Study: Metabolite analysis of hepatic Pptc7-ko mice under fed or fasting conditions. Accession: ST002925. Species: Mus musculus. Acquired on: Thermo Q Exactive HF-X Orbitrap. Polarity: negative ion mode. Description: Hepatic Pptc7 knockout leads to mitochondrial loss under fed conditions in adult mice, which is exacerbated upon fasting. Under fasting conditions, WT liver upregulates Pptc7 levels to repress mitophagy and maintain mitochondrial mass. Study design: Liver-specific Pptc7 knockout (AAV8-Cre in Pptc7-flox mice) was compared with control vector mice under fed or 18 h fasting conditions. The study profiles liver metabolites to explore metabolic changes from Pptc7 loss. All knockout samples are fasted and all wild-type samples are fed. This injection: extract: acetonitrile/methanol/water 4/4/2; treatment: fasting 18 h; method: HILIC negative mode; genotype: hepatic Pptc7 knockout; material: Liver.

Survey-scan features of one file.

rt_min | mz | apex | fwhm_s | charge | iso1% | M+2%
13.45 | 230.022 | 9.9e5 | 6 | 1 | 10 | -
13.46 | 133.013 | 1.5e6 | 3 | 1 | 7 | -
13.47 | 247.048 | 1.0e6 | 6 | - | - | -
13.49 | 91.029 | 1.2e6 | 17 | - | - | -
13.49 | 172.810 | 1.2e6 | 3 | - | - | -
13.49 | 76.969 | 9.7e5 | 23 | - | - | -
13.49 | 155.124 | 6.5e5 | 3 | - | - | -
13.49 | 154.965 | 6.2e5 | 11 | - | - | -
13.49 | 172.916 | 6.0e5 | 10 | - | - | -
13.49 | 173.103 | 5.9e5 | 5 | - | - | -
13.50 | 154.876 | 1.3e6 | 3 | - | - | -
13.50 | 140.908 | 7.1e5 | 3 | - | - | -
13.50 | 155.128 | 6.0e5 | 3 | - | - | -
13.51 | 84.950 | 1.5e6 | 27 | - | - | -
13.53 | 136.990 | 2.1e6 | 3 | - | - | -
13.59 | 133.013 | 1.7e6 | 22 | - | - | -
13.62 | 154.875 | 1.5e6 | 6 | - | - | -
13.62 | 172.809 | 1.3e6 | 6 | - | - | -
13.62 | 155.124 | 8.6e5 | 6 | - | - | -
13.62 | 173.103 | 7.6e5 | 6 | - | - | -
13.62 | 232.693 | 6.4e5 | 7 | - | - | -
13.74 | 84.950 | 1.5e6 | 14 | - | - | -
13.75 | 140.985 | 1.2e6 | 5 | - | - | -
13.78 | 76.969 | 1.2e6 | 8 | - | - | -
13.79 | 154.875 | 7.8e5 | 6 | - | - | -
13.79 | 79.956 | 6.0e5 | 3 | - | - | -
13.81 | 136.990 | 2.2e6 | 21 | - | - | -
13.87 | 84.950 | 1.4e6 | 6 | - | - | -
13.87 | 133.013 | 1.6e6 | 21 | - | - | -
13.88 | 192.042 | 7.6e5 | 7 | - | - | -
13.89 | 95.979 | 1.3e6 | 94 | - | - | -
13.92 | 76.969 | 1.1e6 | 12 | - | - | -
13.95 | 172.998 | 6.5e5 | 19 | - | - | -
14.03 | 136.935 | 6.0e5 | 17 | - | - | -
14.04 | 140.985 | 1.1e6 | 17 | - | - | -
14.05 | 76.969 | 1.1e6 | 24 | - | - | -
14.08 | 155.125 | 9.1e5 | 3 | - | - | -
14.08 | 154.965 | 7.0e5 | 23 | - | - | -
14.10 | 154.875 | 1.2e6 | 4 | - | - | -
14.10 | 172.809 | 1.1e6 | 4 | - | - | -
14.11 | 84.950 | 1.5e6 | 17 | - | - | -
14.14 | 140.985 | 1.2e6 | 17 | - | - | -
14.14 | 172.915 | 6.6e5 | 41 | - | - | -
14.18 | 136.990 | 2.3e6 | 18 | - | - | -
14.24 | 96.969 | 2.8e6 | 12 | - | - | -
14.26 | 78.958 | 3.4e6 | 9 | - | - | -
14.26 | 122.984 | 7.9e5 | 6 | - | - | -
14.26 | 415.990 | 7.5e5 | 7 | 1 | 23 | -
14.26 | 133.013 | 1.9e6 | 5 | - | - | -
14.26 | 194.905 | 1.0e6 | 147 | - | - | -
14.26 | 191.019 | 7.2e5 | 33 | - | - | -
14.28 | 154.965 | 7.2e5 | 10 | - | - | -
14.30 | 136.990 | 2.4e6 | 17 | - | - | -
14.30 | 236.953 | 2.0e6 | 539 | - | - | -
14.30 | 130.956 | 9.9e5 | 95 | - | - | -
14.33 | 172.917 | 6.1e5 | 9 | - | - | -
14.37 | 91.029 | 1.3e6 | 42 | - | - | -
14.37 | 120.037 | 1.2e6 | 78 | - | - | -
14.37 | 140.985 | 1.1e6 | 3 | - | - | -
14.39 | 172.809 | 1.4e6 | 2 | - | - | -
14.39 | 140.907 | 7.5e5 | 7 | - | - | -
14.47 | 140.985 | 1.2e6 | 5 | - | - | -
14.51 | 91.029 | 1.3e6 | 13 | - | - | -
14.51 | 76.969 | 1.0e6 | 5 | - | - | -
14.52 | 154.967 | 7.1e5 | 8 | - | - | -
14.55 | 134.046 | 1.3e6 | 9 | - | - | -
14.57 | 84.950 | 1.5e6 | 13 | - | - | -
14.57 | 76.969 | 1.1e6 | 9 | - | - | -
14.58 | 136.990 | 2.4e6 | 18 | - | - | -
14.58 | 96.969 | 2.1e6 | 7 | - | - | -
14.59 | 101.023 | 5.8e5 | 100 | - | - | -
14.61 | 172.998 | 6.9e5 | 25 | - | - | -
14.66 | 155.035 | 8.0e5 | 35 | - | - | -
14.67 | 154.875 | 1.8e6 | 4 | - | - | -
14.67 | 155.124 | 1.7e6 | 2 | - | - | -
14.67 | 173.103 | 1.5e6 | 2 | - | - | -
14.67 | 232.693 | 8.9e5 | 3 | - | - | -
14.67 | 141.123 | 8.0e5 | 2 | - | - | -
14.69 | 96.969 | 2.1e6 | 14 | - | - | -
14.72 | 76.969 | 1.1e6 | 10 | - | - | -
14.75 | 140.985 | 1.3e6 | 14 | - | - | -
14.75 | 154.965 | 7.7e5 | 17 | - | - | -
14.75 | 172.915 | 6.8e5 | 15 | - | - | -
14.77 | 91.029 | 1.3e6 | 18 | - | - | -
14.78 | 120.037 | 1.2e6 | 30 | - | - | -
14.78 | 82.953 | 4.6e6 | 202 | - | - | -
14.78 | 136.935 | 6.5e5 | 21 | - | - | -
14.79 | 84.950 | 1.6e6 | 16 | - | - | -
14.80 | 130.956 | 8.1e5 | 8 | - | - | -
14.91 | 96.969 | 1.9e6 | 12 | - | - | -
14.93 | 76.969 | 1.0e6 | 7 | - | - | -
14.97 | 172.997 | 6.5e5 | 5 | - | - | -
14.99 | 232.693 | 6.5e5 | 7 | - | - | -
15.00 | 155.125 | 1.4e6 | 4 | - | - | -
15.00 | 173.103 | 1.3e6 | 6 | - | - | -
15.00 | 233.153 | 7.3e5 | 3 | - | - | -
15.00 | 141.123 | 6.2e5 | 4 | - | - | -
15.02 | 84.950 | 1.5e6 | 9 | - | - | -
15.02 | 136.935 | 5.8e5 | 3 | - | - | -
15.05 | 474.841 | 7.1e5 | 214 | - | - | -
15.05 | 353.857 | 6.3e5 | 214 | - | - | -
15.06 | 140.985 | 1.1e6 | 3 | - | - | -
15.11 | 136.990 | 2.6e6 | 46 | - | - | -
15.11 | 140.985 | 1.4e6 | 5 | - | - | -
15.12 | 155.037 | 7.7e5 | 13 | - | - | -
15.12 | 154.967 | 7.1e5 | 10 | - | - | -
15.13 | 91.029 | 1.1e6 | 9 | - | - | -
15.15 | 84.950 | 1.5e6 | 6 | - | - | -
15.15 | 373.864 | 1.4e6 | 371 | - | - | -
15.17 | 76.969 | 1.1e6 | 25 | - | - | -
15.17 | 173.000 | 7.7e5 | 17 | - | - | -
15.21 | 96.969 | 2.0e6 | 8 | - | - | -
15.21 | 140.985 | 1.3e6 | 10 | - | - | -
15.21 | 91.029 | 1.3e6 | 15 | - | - | -
15.21 | 112.985 | 6.1e5 | 88 | - | - | -
15.21 | 136.935 | 6.0e5 | 11 | - | - | -
15.22 | 84.950 | 1.6e6 | 3 | - | - | -
15.25 | 155.035 | 9.0e5 | 22 | - | - | -
15.25 | 172.997 | 7.4e5 | 13 | - | - | -
15.26 | 96.969 | 1.8e6 | 4 | - | - | -
15.32 | 469.885 | 3.3e6 | 425 | - | - | -
15.32 | 352.857 | 2.2e6 | 367 | - | - | -
15.32 | 413.824 | 1.4e6 | 319 | - | - | -
15.32 | 630.744 | 1.2e6 | 52 | - | - | -
15.32 | 124.001 | 7.3e5 | 140 | - | - | -
15.34 | 96.969 | 1.6e6 | 5 | - | - | -
15.34 | 120.037 | 1.2e6 | 117 | - | - | -
15.34 | 140.985 | 1.1e6 | 3 | - | - | -
15.34 | 136.935 | 6.3e5 | 8 | - | - | -
15.40 | 294.888 | 5.6e6 | 482 | - | - | -
15.40 | 412.824 | 4.5e6 | 351 | - | - | -
15.40 | 155.946 | 2.4e6 | 450 | - | - | -
15.40 | 547.863 | 1.1e6 | 198 | - | - | -
15.43 | 116.927 | 5.9e5 | 44 | - | - | -
15.44 | 172.809 | 1.7e6 | 6 | - | - | -
15.44 | 140.907 | 9.6e5 | 6 | - | - | -
15.47 | 373.897 | 1.5e6 | 361 | - | - | -
15.47 | 154.965 | 8.3e5 | 28 | - | - | -
15.48 | 140.985 | 1.3e6 | 3 | - | - | -
15.48 | 172.915 | 8.0e5 | 17 | - | - | -
15.55 | 103.039 | 1.4e6 | 17 | - | - | -
15.57 | 96.969 | 1.6e6 | 68 | - | - | -
15.58 | 173.000 | 6.8e5 | 7 | - | - | -
15.60 | 91.029 | 1.1e6 | 14 | - | - | -
15.61 | 140.985 | 1.3e6 | 15 | - | - | -
15.65 | 136.990 | 2.6e6 | 11 | - | - | -
15.65 | 84.950 | 1.5e6 | 16 | - | - | -
15.65 | 295.887 | 8.9e5 | 288 | - | - | -
15.68 | 156.943 | 1.5e6 | 463 | - | - | -
15.71 | 234.928 | 2.0e6 | 483 | - | - | -
15.71 | 366.885 | 9.0e5 | 327 | - | - | -
15.71 | 155.038 | 7.2e5 | 18 | - | - | -
15.71 | 76.969 | 1.2e6 | 33 | - | - | -
15.72 | 336.898 | 2.3e6 | 509 | - | - | -
15.74 | 448.846 | 3.8e6 | 345 | - | - | -
15.74 | 364.889 | 1.8e6 | 403 | - | - | -
15.74 | 688.713 | 1.2e6 | 45 | - | - | -
15.74 | 491.801 | 1.1e6 | 181 | - | - | -
15.74 | 451.874 | 8.7e5 | 261 | - | - | -
15.78 | 133.013 | 8.9e5 | 91 | - | - | -
15.79 | 288.909 | 2.8e6 | 464 | - | - | -
15.79 | 471.882 | 7.9e5 | 181 | - | - | -
15.81 | 140.985 | 1.3e6 | 6 | - | - | -
15.83 | 116.024 | 1.1e6 | 26 | - | - | -
15.83 | 196.902 | 6.7e5 | 418 | - | - | -
15.85 | 276.931 | 6.3e5 | 50 | - | - | -
15.86 | 154.875 | 2.8e6 | 8 | - | - | -
15.86 | 172.809 | 2.3e6 | 11 | - | - | -
15.86 | 155.124 | 2.3e6 | 9 | - | - | -
15.86 | 173.103 | 1.8e6 | 11 | 1 | 11 | -
15.86 | 140.907 | 1.2e6 | 11 | - | - | -
15.86 | 232.693 | 1.1e6 | 11 | - | - | -
15.86 | 141.123 | 1.0e6 | 11 | - | - | -
15.86 | 233.152 | 9.6e5 | 11 | 1 | 17 | -
15.86 | 155.129 | 6.2e5 | 4 | - | - | -
15.86 | 94.919 | 5.8e5 | 4 | - | - | -
15.88 | 136.935 | 6.9e5 | 24 | - | - | -
15.90 | 140.985 | 1.2e6 | 3 | - | - | -
15.94 | 172.917 | 7.7e5 | 34 | - | - | -
15.96 | 175.953 | 7.3e5 | 450 | - | - | -
15.99 | 173.000 | 5.8e5 | 6 | - | - | -
16.01 | 84.950 | 1.6e6 | 74 | - | - | -
16.01 | 140.985 | 1.3e6 | 4 | - | - | -
16.01 | 553.765 | 7.3e5 | 100 | - | - | -
16.02 | 154.967 | 6.3e5 | 8 | - | - | -
16.05 | 172.998 | 8.0e5 | 24 | - | - | -
16.11 | 140.985 | 1.3e6 | 10 | - | - | -
16.11 | 172.914 | 7.1e5 | 12 | - | - | -
16.12 | 136.935 | 6.8e5 | 19 | - | - | -
16.13 | 76.969 | 1.3e6 | 21 | - | - | -
16.15 | 154.967 | 7.8e5 | 11 | - | - | -
16.16 | 91.029 | 1.1e6 | 7 | - | - | -
16.16 | 112.985 | 6.5e5 | 62 | - | - | -
16.17 | 136.990 | 2.7e6 | 28 | - | - | -
16.17 | 211.931 | 6.0e5 | 167 | - | - | -
16.26 | 140.985 | 1.4e6 | 10 | - | - | -
16.26 | 154.965 | 8.7e5 | 19 | - | - | -
16.26 | 88.039 | 6.3e5 | 243 | - | - | -
16.28 | 136.990 | 2.5e6 | 5 | - | - | -
16.28 | 103.039 | 1.4e6 | 80 | - | - | -
16.28 | 136.935 | 6.1e5 | 11 | - | - | -
16.29 | 470.885 | 1.0e6 | 278 | - | - | -
16.29 | 121.028 | 6.4e5 | 51 | - | - | -
16.30 | 124.006 | 1.3e6 | 80 | - | - | -
16.30 | 74.024 | 8.3e5 | 97 | - | - | -
16.32 | 76.969 | 1.1e6 | 6 | - | - | -
16.34 | 155.037 | 8.2e5 | 22 | - | - | -
16.41 | 235.921 | 1.3e6 | 478 | - | - | -
16.42 | 552.766 | 1.9e6 | 293 | - | - | -
16.42 | 294.942 | 1.8e6 | 423 | - | - | -
16.42 | 629.746 | 1.4e6 | 145 | - | - | -
16.42 | 313.898 | 1.2e6 | 447 | - | - | -
16.42 | 287.911 | 1.1e6 | 449 | - | - | -
16.42 | 396.864 | 7.8e5 | 70 | - | - | -
16.42 | 610.790 | 6.6e5 | 131 | - | - | -
16.42 | 690.711 | 6.2e5 | 120 | - | - | -
16.43 | 101.023 | 6.5e5 | 117 | - | - | -
16.45 | 76.969 | 1.2e6 | 7 | - | - | -
16.47 | 337.898 | 6.0e5 | 408 | - | - | -
16.48 | 210.931 | 4.6e6 | 486 | - | - | -
16.48 | 393.904 | 1.6e6 | 406 | - | - | -
16.48 | 237.950 | 1.6e6 | 539 | - | - | -
16.49 | 214.968 | 1.1e6 | 469 | - | - | -
16.51 | 140.985 | 1.4e6 | 24 | - | - | -
16.51 | 154.965 | 9.0e5 | 16 | - | - | -
16.51 | 492.799 | 8.6e5 | 219 | - | - | -
16.51 | 172.915 | 7.8e5 | 19 | - | - | -
16.52 | 136.990 | 2.6e6 | 18 | - | - | -
16.54 | 91.029 | 1.2e6 | 27 | - | - | -
16.60 | 76.969 | 1.2e6 | 11 | - | - | -
16.62 | 88.987 | 6.3e5 | 79 | - | - | -
16.63 | 234.975 | 2.2e6 | 511 | - | - | -
16.63 | 96.969 | 1.3e6 | 157 | - | - | -
16.64 | 82.953 | 4.6e6 | 130 | - | - | -
16.64 | 136.990 | 2.6e6 | 15 | - | - | -
16.66 | 154.967 | 7.0e5 | 8 | - | - | -
16.69 | 433.831 | 8.1e5 | 180 | - | - | -
16.69 | 136.935 | 6.9e5 | 33 | - | - | -
16.69 | 155.129 | 6.1e5 | 9 | - | - | -
16.70 | 172.809 | 2.0e6 | 6 | - | - | -
16.74 | 234.983 | 6.7e5 | 357 | - | - | -
16.75 | 76.969 | 1.0e6 | 3 | - | - | -
16.76 | 274.880 | 1.6e6 | 475 | - | - | -
16.76 | 95.979 | 1.5e6 | 196 | - | - | -
16.77 | 174.961 | 2.4e6 | 527 | - | - | -
16.81 | 76.969 | 1.1e6 | 8 | - | - | -
16.83 | 209.934 | 1.3e6 | 479 | - | - | -
16.83 | 414.821 | 1.1e6 | 291 | - | - | -
16.83 | 172.998 | 7.5e5 | 25 | - | - | -
16.83 | 335.902 | 6.4e5 | 500 | - | - | -
16.87 | 91.029 | 1.2e6 | 20 | - | - | -
16.90 | 124.006 | 9.6e5 | 30 | - | - | -
16.92 | 315.927 | 2.9e6 | 518 | - | - | -
16.93 | 550.769 | 5.3e6 | 309 | 1 | 42 | -
16.93 | 510.810 | 2.7e6 | 327 | 1 | 31 | -
16.93 | 442.866 | 6.0e5 | 42 | 1 | 27 | -
16.94 | 432.832 | 3.2e6 | 306 | - | - | -
16.94 | 76.969 | 1.0e6 | 2 | - | - | -
16.95 | 116.024 | 1.2e6 | 57 | - | - | -
16.95 | 155.037 | 8.7e5 | 21 | - | - | -
16.96 | 140.985 | 1.3e6 | 8 | - | - | -
17.05 | 449.845 | 1.3e6 | 316 | - | - | -
17.07 | 136.990 | 2.5e6 | 15 | - | - | -
17.07 | 91.029 | 1.2e6 | 7 | - | - | -
17.11 | 140.985 | 1.4e6 | 9 | - | - | -
17.11 | 689.713 | 6.6e5 | 144 | - | - | -
17.12 | 136.935 | 5.8e5 | 8 | - | - | -
17.14 | 91.029 | 1.1e6 | 11 | - | - | -
17.21 | 103.039 | 1.4e6 | 102 | - | - | -
17.22 | 95.979 | 1.5e6 | 7 | - | - | -
17.23 | 120.037 | 1.1e6 | 7 | - | - | -
17.27 | 124.006 | 8.3e5 | 17 | - | - | -
17.28 | 213.085 | 8.5e5 | 8 | - | - | -
17.29 | 140.985 | 1.2e6 | 4 | - | - | -
17.29 | 227.101 | 9.5e5 | 8 | - | - | -
17.29 | 155.129 | 6.0e5 | 30 | - | - | -
17.31 | 76.969 | 1.2e6 | 24 | - | - | -
17.35 | 233.978 | 2.9e6 | 497 | - | - | -
17.35 | 140.985 | 1.3e6 | 4 | - | - | -
17.35 | 91.029 | 1.2e6 | 8 | - | - | -
17.36 | 84.950 | 1.5e6 | 14 | - | - | -
17.37 | 99.006 | 5.8e5 | 4 | - | - | -
17.42 | 450.843 | 9.1e5 | 247 | - | - | -
17.42 | 173.000 | 7.1e5 | 32 | - | - | -
17.43 | 155.035 | 9.2e5 | 38 | - | - | -
17.44 | 154.967 | 8.9e5 | 17 | - | - | -
17.47 | 136.935 | 6.4e5 | 18 | - | - | -
17.54 | 136.935 | 7.1e5 | 25 | - | - | -
17.59 | 75.008 | 7.2e5 | 364 | - | - | -
17.59 | 76.969 | 1.2e6 | 8 | - | - | -
17.59 | 172.914 | 7.6e5 | 12 | - | - | -
17.60 | 140.985 | 1.4e6 | 16 | - | - | -
17.60 | 154.965 | 9.1e5 | 42 | - | - | -
17.61 | 136.990 | 2.6e6 | 33 | - | - | -
17.63 | 156.004 | 4.4e6 | 544 | - | - | -
17.63 | 431.835 | 4.2e6 | 385 | - | - | -
17.63 | 628.746 | 2.9e6 | 283 | - | - | -
17.63 | 490.802 | 2.6e6 | 292 | - | - | -
17.63 | 293.945 | 2.5e6 | 477 | - | - | -
17.63 | 370.922 | 1.6e6 | 326 | - | - | -
17.64 | 91.029 | 1.2e6 | 16 | - | - | -
17.68 | 140.985 | 1.3e6 | 6 | - | - | -
17.68 | 172.916 | 7.2e5 | 17 | - | - | -
17.73 | 172.998 | 7.4e5 | 32 | - | - | -
17.74 | 154.875 | 2.2e6 | 26 | - | - | -
17.74 | 172.809 | 1.8e6 | 13 | - | - | -
17.74 | 155.124 | 1.7e6 | 13 | - | - | -
17.74 | 173.103 | 1.5e6 | 13 | - | - | -
17.74 | 140.907 | 1.0e6 | 13 | - | - | -
17.74 | 232.693 | 9.8e5 | 13 | - | - | -
17.74 | 233.152 | 8.0e5 | 13 | - | - | -
17.74 | 141.123 | 7.9e5 | 13 | - | - | -
17.77 | 136.990 | 2.4e6 | 6 | - | - | -
17.79 | 84.950 | 1.7e6 | 43 | - | - | -
17.79 | 112.985 | 6.5e5 | 99 | - | - | -
17.80 | 140.985 | 1.4e6 | 5 | - | - | -
17.80 | 154.966 | 8.4e5 | 6 | - | - | -
17.91 | 232.693 | 8.8e5 | 13 | - | - | -
17.92 | 140.985 | 1.3e6 | 9 | - | - | -
17.94 | 76.969 | 1.1e6 | 20 | - | - | -
17.95 | 120.037 | 1.2e6 | 70 | - | - | -
17.95 | 88.987 | 9.9e5 | 79 | - | - | -
17.95 | 155.036 | 9.5e5 | 28 | - | - | -
18.00 | 295.920 | 1.1e6 | 426 | - | - | -
18.01 | 91.029 | 1.1e6 | 6 | - | - | -
18.02 | 155.034 | 5.8e5 | 13 | - | - | -
18.04 | 136.935 | 6.2e5 | 17 | - | - | -
18.09 | 140.985 | 1.4e6 | 10 | - | - | -
18.09 | 91.029 | 1.0e6 | 7 | - | - | -
18.14 | 95.979 | 1.6e6 | 87 | - | - | -
18.17 | 136.990 | 2.6e6 | 6 | - | - | -
18.17 | 91.029 | 1.2e6 | 7 | - | - | -
18.18 | 172.917 | 6.0e5 | 8 | - | - | -
18.19 | 154.967 | 8.0e5 | 5 | - | - | -
18.19 | 155.038 | 7.9e5 | 9 | - | - | -
18.24 | 136.935 | 6.3e5 | 11 | - | - | -
18.27 | 140.985 | 1.3e6 | 11 | - | - | -
18.28 | 154.965 | 9.2e5 | 14 | - | - | -
18.28 | 172.915 | 7.2e5 | 24 | - | - | -
18.29 | 136.990 | 2.5e6 | 6 | - | - | -
18.29 | 91.029 | 1.0e6 | 20 | - | - | -
18.29 | 124.001 | 6.7e5 | 97 | - | - | -
18.30 | 173.000 | 6.1e5 | 5 | - | - | -
18.33 | 136.990 | 2.5e6 | 7 | - | - | -
18.34 | 310.956 | 2.7e6 | 437 | - | - | -
18.34 | 172.809 | 1.4e6 | 9 | - | - | -
18.34 | 232.693 | 7.5e5 | 9 | - | - | -
18.34 | 233.152 | 6.9e5 | 11 | - | - | -
18.37 | 76.969 | 1.2e6 | 38 | - | - | -
18.38 | 154.875 | 1.8e6 | 9 | - | - | -
18.38 | 84.950 | 1.6e6 | 17 | - | - | -
18.38 | 140.907 | 8.7e5 | 11 | - | - | -
18.39 | 155.125 | 1.6e6 | 21 | - | - | -
18.39 | 141.123 | 7.5e5 | 9 | - | - | -
18.41 | 88.987 | 1.1e6 | 41 | - | - | -
18.48 | 136.990 | 2.4e6 | 6 | - | - | -
18.60 | 172.998 | 7.1e5 | 27 | - | - | -
18.64 | 230.151 | 6.8e5 | 10 | - | - | -
18.65 | 173.103 | 1.6e6 | 3 | - | - | -
18.69 | 120.037 | 1.1e6 | 17 | - | - | -
18.69 | 136.990 | 2.5e6 | 14 | - | - | -
18.69 | 91.029 | 1.0e6 | 5 | - | - | -
18.70 | 76.969 | 1.1e6 | 41 | - | - | -
18.71 | 124.006 | 1.2e6 | 15 | - | - | -
18.73 | 140.985 | 1.4e6 | 9 | - | - | -
18.73 | 120.037 | 9.5e5 | 2 | - | - | -
18.73 | 154.966 | 8.9e5 | 17 | - | - | -
18.74 | 82.953 | 4.0e6 | 42 | - | - | -
18.75 | 101.023 | 7.3e5 | 130 | - | - | -
18.76 | 75.008 | 7.0e5 | 6 | - | - | -
18.78 | 140.985 | 1.4e6 | 3 | - | - | -
18.78 | 172.916 | 6.9e5 | 16 | - | - | -
18.79 | 95.979 | 1.5e6 | 11 | - | - | -
18.79 | 103.039 | 1.2e6 | 5 | - | - | -
18.90 | 88.987 | 1.2e6 | 15 | - | - | -
18.91 | 120.037 | 1.2e6 | 13 | - | - | -
18.98 | 140.985 | 1.4e6 | 13 | - | - | -
18.98 | 154.966 | 8.5e5 | 13 | - | - | -
19.00 | 172.997 | 6.6e5 | 5 | - | - | -
19.02 | 136.990 | 2.6e6 | 25 | - | - | -
19.02 | 84.950 | 1.5e6 | 65 | - | - | -
19.03 | 155.038 | 7.5e5 | 13 | - | - | -
19.06 | 172.914 | 6.0e5 | 7 | - | - | -
19.07 | 173.000 | 6.2e5 | 15 | - | - | -
19.17 | 124.006 | 9.5e5 | 28 | - | - | -
19.18 | 87.008 | 6.8e5 | 261 | - | - | -
19.19 | 140.985 | 1.3e6 | 5 | - | - | -
19.19 | 154.966 | 8.6e5 | 11 | - | - | -
19.27 | 103.039 | 1.3e6 | 28 | - | - | -
19.27 | 140.985 | 1.2e6 | 6 | - | - | -
19.27 | 120.037 | 1.2e6 | 26 | - | - | -
19.34 | 140.985 | 1.3e6 | 15 | - | - | -
19.36 | 155.038 | 6.0e5 | 5 | - | - | -
19.37 | 96.976 | 8.8e5 | 413 | - | - | -
19.38 | 76.969 | 1.1e6 | 5 | - | - | -
19.42 | 75.008 | 7.5e5 | 156 | - | - | -
19.43 | 91.029 | 1.1e6 | 45 | - | - | -
19.44 | 201.025 | 2.8e6 | 274 | - | - | -
19.44 | 157.005 | 2.6e6 | 524 | - | - | -
19.44 | 76.969 | 9.4e5 | 8 | - | - | -
